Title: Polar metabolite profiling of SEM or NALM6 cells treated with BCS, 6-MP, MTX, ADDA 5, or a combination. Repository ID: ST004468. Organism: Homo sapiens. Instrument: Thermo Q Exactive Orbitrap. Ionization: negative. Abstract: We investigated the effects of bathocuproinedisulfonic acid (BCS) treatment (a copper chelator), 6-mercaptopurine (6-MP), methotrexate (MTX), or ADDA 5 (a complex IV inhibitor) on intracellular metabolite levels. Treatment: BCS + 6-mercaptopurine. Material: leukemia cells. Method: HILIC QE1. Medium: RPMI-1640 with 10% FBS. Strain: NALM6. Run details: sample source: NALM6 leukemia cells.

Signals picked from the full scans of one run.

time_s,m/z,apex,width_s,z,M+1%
206,181.992,1.2e7,13,-,-
208,138.986,4.9e8,24,1,6
208,153.997,4.7e8,10,1,7
208,152.989,1.3e8,16,-,-
208,122.991,5.6e7,29,1,7
208,196.979,4.1e7,14,-,-
208,170.995,1.1e7,29,-,-
208,111.994,8.4e6,16,-,-
209,410.961,1.4e7,4,1,16
209,350.976,1.6e8,6,1,14
209,276.988,3.9e7,11,-,-
209,292.965,1.4e7,5,1,14
209,193.008,1.3e7,14,-,-
209,123.999,1.0e7,29,-,-
209,257.964,9.7e6,13,-,-
209,338.958,9.7e6,6,-,-
209,245.972,8.6e6,6,-,-
209,129.019,7.5e6,8,-,-
209,151.981,7.0e6,16,-,-
209,394.931,6.9e6,5,-,-
213,213.982,2.6e7,6,-,-
213,138.002,8.1e6,13,-,-
213,321.985,7.0e6,7,-,-
214,135.986,7.0e6,19,-,-
216,259.978,3.0e8,10,-,-
216,229.987,1.9e8,14,1,11
216,110.991,1.6e8,13,-,-
216,273.977,7.2e7,10,-,-
216,232.974,4.5e7,14,-,-
216,260.988,3.1e7,10,-,-
216,233.982,2.7e7,14,1,16
216,396.970,2.6e7,8,-,-
216,257.968,2.5e7,14,-,-
216,257.996,2.2e7,14,-,-
216,242.982,2.1e7,14,-,-
216,257.993,2.0e7,6,-,-
216,227.005,1.9e7,14,1,12
216,228.013,1.4e7,14,-,-
216,244.974,1.1e7,13,-,-
216,230.982,1.0e7,14,-,-
219,257.982,3.5e9,3,1,14
219,394.966,2.9e9,3,1,17
219,306.986,7.7e8,3,1,13
219,229.987,2.1e8,3,1,12
219,350.976,1.9e8,3,1,14
219,275.980,7.1e7,3,-,-
219,303.975,5.7e7,3,1,19
219,232.974,5.1e7,3,1,6
219,276.988,4.4e7,3,-,-
219,260.981,3.5e7,3,-,-
219,260.992,3.4e7,3,-,-
219,233.982,2.7e7,3,-,-
219,261.981,2.4e7,3,-,-
219,245.982,2.4e7,3,-,-
219,245.972,2.2e7,3,-,-
219,242.982,2.1e7,3,-,-
219,227.005,1.9e7,3,-,-
219,228.013,1.6e7,3,-,-
219,625.950,1.3e7,4,1,21
219,274.980,1.1e7,11,-,-
219,641.945,1.0e7,3,1,28
219,230.982,9.4e6,3,-,-
219,277.975,6.9e6,4,-,-
222,229.987,1.7e8,6,-,-
222,350.976,1.1e8,6,1,13
222,232.974,4.3e7,6,-,-
222,257.996,2.4e7,3,-,-
222,227.005,2.2e7,3,-,-
222,257.993,2.1e7,3,-,-
222,244.974,1.4e7,3,-,-
222,181.992,1.1e7,13,-,-
222,230.982,1.0e7,6,-,-
224,213.982,5.9e7,6,-,-
224,106.996,1.6e7,6,-,-
225,625.950,1.7e7,5,1,23
225,641.945,1.6e7,6,-,-
225,245.972,1.5e7,3,-,-
225,138.002,9.1e6,10,-,-
230,259.978,2.8e8,5,-,-
230,260.988,3.0e7,5,-,-
230,245.982,2.4e7,5,-,-
230,242.982,1.9e7,5,1,8
230,258.000,1.0e7,5,-,-
230,112.987,8.2e6,41,-,-
230,277.976,7.1e6,5,-,-
231,625.950,8.6e6,10,-,-
233,277.996,7.8e6,7,-,-
233,229.959,7.3e6,4,-,-
235,140.982,2.3e7,59,-,-
236,396.970,3.0e7,5,-,-
236,170.995,1.2e7,57,-,-
236,203.995,1.0e7,57,-,-
236,641.944,8.4e6,3,-,-
236,151.981,7.8e6,29,-,-
236,245.972,6.9e6,6,-,-
238,257.996,2.8e7,24,-,-
238,242.982,2.2e7,21,-,-
238,227.005,2.0e7,25,-,-
238,231.983,2.0e7,24,-,-
238,794.937,1.2e7,25,-,-
238,308.991,9.2e6,25,1,18
238,275.973,7.2e6,20,-,-
240,110.991,1.2e8,13,-,-
240,139.989,3.2e7,25,-,-
240,162.002,7.3e6,24,-,-
240,171.015,7.0e6,24,-,-
241,274.980,1.2e7,21,-,-
243,213.992,1.7e7,52,-,-
243,258.000,9.6e6,15,-,-
243,138.002,7.3e6,22,-,-
243,228.979,7.1e6,22,-,-
244,306.986,7.6e8,19,1,12
244,232.974,5.0e7,24,-,-
244,276.988,4.5e7,19,-,-
244,231.990,3.4e7,24,-,-
244,87.885,1.8e7,27,-,-
244,87.884,1.5e7,27,-,-
244,394.945,1.4e7,16,-,-
244,352.971,1.3e7,6,-,-
244,304.978,8.1e6,21,1,20
246,138.986,4.9e8,30,-,-
246,169.992,1.8e8,57,-,-
246,260.988,3.2e7,24,1,11
246,172.023,1.3e7,30,-,-
246,204.979,1.1e7,30,-,-
246,199.983,9.9e6,57,-,-
246,175.010,7.5e6,22,-,-
247,230.990,2.3e7,24,-,-
247,257.971,2.2e7,18,-,-
247,217.987,2.0e7,59,-,-
247,244.974,1.2e7,21,-,-
251,153.997,5.8e8,41,-,-
251,350.976,1.6e8,4,1,15
251,123.999,1.4e7,41,-,-
252,138.020,3.4e7,59,-,-
254,213.982,9.8e6,6,-,-
254,212.984,8.0e6,22,-,-
255,257.982,3.6e9,24,1,13
255,229.987,2.0e8,24,-,-
255,275.980,7.2e7,24,-,-
255,273.977,6.7e7,24,-,-
255,303.975,6.0e7,24,-,-
255,233.982,3.4e7,24,-,-
255,245.982,2.6e7,24,-,-
255,228.013,1.7e7,25,-,-
259,245.972,7.8e6,4,-,-
260,276.988,5.6e7,4,1,11
260,394.966,3.2e9,4,1,16
260,306.986,8.4e8,4,1,12
260,259.985,3.9e8,4,-,-
260,229.987,2.1e8,4,-,-
260,350.976,1.8e8,11,1,13
260,232.974,4.8e7,4,-,-
260,196.979,3.9e7,19,2,13
260,155.000,3.6e7,13,1,5
260,231.990,3.4e7,4,-,-
260,233.982,3.1e7,3,-,-
260,155.993,2.5e7,40,-,-
260,242.982,2.3e7,4,-,-
260,228.013,1.5e7,4,-,-
260,257.993,1.5e7,4,-,-
260,274.980,1.2e7,4,-,-
260,257.964,1.2e7,4,-,-
260,230.982,1.2e7,4,-,-
260,301.012,8.3e6,5,-,-
260,277.975,7.4e6,25,-,-
263,228.979,7.3e6,3,-,-
263,135.986,7.2e6,8,-,-
265,139.989,3.2e7,21,-,-
265,198.990,1.5e7,59,-,-
265,124.994,1.0e7,27,-,-
265,111.994,8.1e6,57,-,-
266,244.974,1.2e7,6,-,-
267,259.978,3.1e8,6,-,-
267,230.990,2.5e7,6,-,-
267,227.005,2.0e7,6,-,-
267,231.983,1.8e7,6,-,-
267,257.964,1.1e7,8,-,-
270,232.974,4.7e7,3,-,-
270,231.990,3.3e7,3,-,-
270,351.979,2.0e7,3,-,-
270,212.984,7.6e6,21,-,-
271,106.996,1.7e7,8,-,-
271,321.985,1.0e7,3,1,14
273,260.988,3.2e7,17,-,-
273,230.990,2.4e7,15,-,-
274,350.976,1.4e8,13,1,17
274,233.982,3.2e7,14,-,-
274,257.996,2.8e7,13,1,11
274,227.005,2.1e7,13,-,-
274,242.982,2.1e7,16,1,11
274,790.939,5.6e8,14,-,-
274,138.986,5.1e8,27,-,-
274,152.989,1.3e8,57,-,-
274,276.988,4.5e7,12,-,-
274,205.987,4.2e7,57,-,-
274,397.964,3.6e7,12,-,-
274,200.018,3.1e7,16,-,-
274,257.993,2.1e7,13,1,15
274,87.885,1.9e7,14,-,-
274,394.987,1.4e7,5,-,-
274,193.008,1.1e7,57,-,-
274,274.980,1.0e7,12,-,-
274,112.987,8.1e6,14,-,-
274,261.996,7.6e6,12,-,-
274,171.988,7.5e6,57,-,-
276,197.987,1.9e8,65,-,-
276,110.991,1.4e8,25,-,-
276,215.995,8.3e6,16,-,-
276,175.010,7.4e6,16,-,-
278,257.968,2.8e7,13,-,-
278,245.982,2.5e7,16,-,-
278,199.010,2.5e7,27,-,-
278,231.983,1.9e7,13,-,-
278,201.992,8.1e6,16,-,-
279,394.939,1.8e7,12,-,-
279,394.945,1.5e7,20,-,-
279,260.993,4.1e7,12,-,-
279,257.971,2.0e7,13,-,-
279,216.979,1.7e7,57,-,-
279,201.002,9.5e6,57,-,-
280,258.000,9.9e6,8,-,-
280,275.973,7.1e6,12,-,-
281,791.942,2.0e8,16,1,65
281,229.987,1.9e8,13,-,-
281,261.981,3.0e7,12,1,7
281,139.989,3.0e7,10,-,-
281,87.884,1.5e7,14,-,-
281,244.974,1.2e7,13,-,-
282,257.982,3.4e9,13,1,14
282,228.013,1.7e7,16,-,-
282,352.971,1.4e7,13,1,14
282,230.982,1.2e7,13,-,-
282,381.982,8.4e6,4,-,-
284,641.945,3.7e7,6,-,-
284,625.950,2.3e7,4,-,-
284,245.972,1.8e7,4,-,-
284,410.960,7.1e6,5,-,-
286,213.982,8.2e6,19,-,-
289,138.002,1.2e7,16,1,7
289,130.087,1.1e7,13,-,-
290,306.986,3.6e8,3,1,12
290,395.968,2.6e8,3,-,-
290,790.939,2.6e8,6,1,36
290,245.972,1.1e8,2,1,6
290,277.944,3.1e7,4,1,7
290,276.988,3.0e7,3,1,8
290,410.961,2.3e7,2,1,16
290,492.933,2.2e7,5,1,16
290,426.955,1.8e7,2,1,14
290,260.993,1.7e7,3,-,-
290,261.966,1.6e7,2,-,-
290,181.992,1.3e7,18,1,9
290,261.949,1.2e7,5,-,-
290,426.938,1.2e7,2,1,17
290,182.010,1.1e7,32,1,8
290,154.981,9.6e6,6,-,-
290,394.938,9.3e6,3,-,-
290,87.885,9.3e6,6,-,-
291,641.945,5.8e7,2,1,26
291,625.950,2.4e7,2,1,26
291,593.960,1.3e7,5,-,-
291,335.017,1.2e7,16,1,12
292,129.019,1.3e7,10,-,-
294,147.030,2.8e7,14,1,5
295,641.945,1.4e7,5,-,-
295,625.950,9.2e6,5,-,-
298,129.019,1.2e7,6,-,-
300,212.057,8.5e6,21,1,10
304,641.945,1.1e7,3,-,-
305,306.986,8.9e7,3,-,-
305,275.014,3.1e7,3,1,12
305,362.994,2.9e7,3,1,14
305,245.972,1.2e7,3,1,6
305,269.040,7.3e6,3,1,16
307,641.945,1.5e7,3,1,27
307,625.950,9.0e6,3,1,21
309,275.014,3.4e7,11,1,12
309,362.994,2.8e7,11,1,15
309,138.986,1.8e7,10,-,-
309,89.025,7.2e6,29,-,-
311,758.967,8.2e6,21,1,34
314,89.024,7.1e6,5,-,-
319,233.031,1.2e7,3,-,-
322,394.966,4.5e8,3,1,16
322,306.986,7.9e7,3,1,11
322,275.014,6.4e7,3,1,13
322,362.994,5.8e7,3,1,15
322,269.039,1.2e7,3,1,15
322,259.985,1.1e7,3,-,-
322,169.992,8.4e6,18,-,-
327,394.966,3.4e8,5,1,16
327,275.014,6.0e7,5,1,13
327,306.986,5.7e7,5,1,12
327,362.994,5.5e7,5,1,16
327,269.039,1.1e7,5,-,-
327,228.013,9.5e6,21,-,-
327,153.997,1.1e8,11,-,-
327,110.958,2.2e7,14,-,-
327,758.967,1.2e7,16,1,36
327,89.025,8.2e6,21,-,-
333,257.982,7.0e7,4,1,13
333,790.939,2.4e7,6,1,36
335,129.019,6.0e7,21,1,6
335,173.009,4.2e7,19,1,7
335,142.999,4.1e7,24,1,5
335,191.020,2.8e7,21,1,7
335,233.031,2.5e7,14,1,9
335,391.034,1.8e7,3,1,14
335,111.009,1.4e7,21,1,5
335,99.009,1.4e7,8,1,5
335,555.021,1.3e7,11,1,24
335,347.026,9.6e6,11,1,13
335,537.010,7.7e6,11,1,29
341,112.988,1.4e7,22,-,-
341,147.030,1.3e7,27,-,-
350,394.966,3.9e8,3,1,15
350,362.994,8.7e7,3,1,16
350,275.014,8.7e7,3,1,12
350,153.997,8.0e7,6,-,-
350,306.986,5.7e7,3,1,12
350,391.034,1.4e7,3,1,14
350,114.056,1.4e7,8,1,6
350,555.021,1.4e7,3,1,22
350,382.966,1.2e7,3,1,21
350,269.039,1.2e7,3,1,11
350,537.010,8.8e6,3,-,-
358,790.939,1.2e8,6,-,-
358,641.945,4.0e7,5,-,-
358,245.972,2.1e7,3,-,-
358,625.950,1.4e7,5,-,-
358,382.966,1.1e7,10,1,16
359,364.991,8.6e7,8,1,16
359,249.062,1.2e8,8,1,10
359,173.009,7.8e7,14,1,6
359,141.020,4.0e7,18,1,6
359,231.051,3.3e7,8,1,10
359,153.020,1.4e7,19,1,7
359,165.067,1.2e7,13,1,8
359,111.009,9.7e6,16,1,8
359,293.052,8.9e6,8,1,11
359,89.025,8.3e6,14,-,-
359,145.014,8.2e6,18,-,-
359,128.035,7.5e6,45,-,-
359,177.041,7.3e6,19,1,7
359,255.063,7.0e6,8,1,11
361,105.019,4.9e7,5,-,-
361,197.987,4.4e7,51,1,7
361,115.004,1.6e7,18,-,-
361,274.001,8.0e6,14,-,-
361,377.034,7.5e6,8,1,15
364,394.966,3.6e8,3,1,16
364,306.986,7.4e7,3,1,11
364,153.997,6.6e7,19,-,-
364,245.972,5.9e7,3,-,-
364,391.034,1.5e7,3,1,13
364,410.961,1.1e7,5,-,-
364,383.048,1.1e7,6,1,12
364,493.065,9.3e6,6,-,-
364,274.057,9.0e6,3,1,10
364,259.985,7.1e6,3,-,-
364,138.020,7.1e6,38,1,9
364,276.988,7.0e6,3,-,-
367,105.019,1.4e8,8,1,4
367,191.020,8.1e7,14,1,7
367,129.020,6.7e7,14,1,6
367,219.032,1.8e7,14,1,8
367,189.021,1.1e7,10,-,-
367,101.025,9.7e6,19,-,-
367,407.065,7.1e6,3,-,-
372,261.062,3.1e7,11,1,11
372,305.033,2.2e7,6,1,9
372,391.034,1.4e7,6,-,-
372,171.030,1.1e7,19,1,7
375,257.982,3.5e7,8,1,13
375,306.986,2.2e7,6,1,11
375,395.968,1.6e7,6,-,-
375,790.938,1.4e7,5,-,-
375,245.972,1.1e7,3,-,-
375,138.986,6.9e6,27,1,6
378,249.062,7.6e7,10,1,10
378,261.062,2.7e7,6,1,11
378,305.033,1.8e7,4,-,-
378,391.034,1.7e7,5,1,14
378,231.051,1.3e7,6,1,10
378,493.065,9.3e6,6,-,-
378,431.077,9.3e6,6,1,14
378,327.048,7.0e6,9,1,15
385,130.015,7.6e7,19,1,4
385,190.036,7.3e7,21,1,7
386,88.004,1.4e7,8,-,-
391,394.966,1.3e8,3,1,15
391,249.062,6.2e7,3,1,9
391,201.052,5.9e7,6,1,7
391,257.982,2.2e7,5,1,13
391,306.986,2.1e7,3,1,12
391,335.043,1.6e7,3,1,11
391,231.051,9.1e6,3,1,10
391,437.075,7.7e6,3,1,16
391,245.044,7.4e6,5,-,-
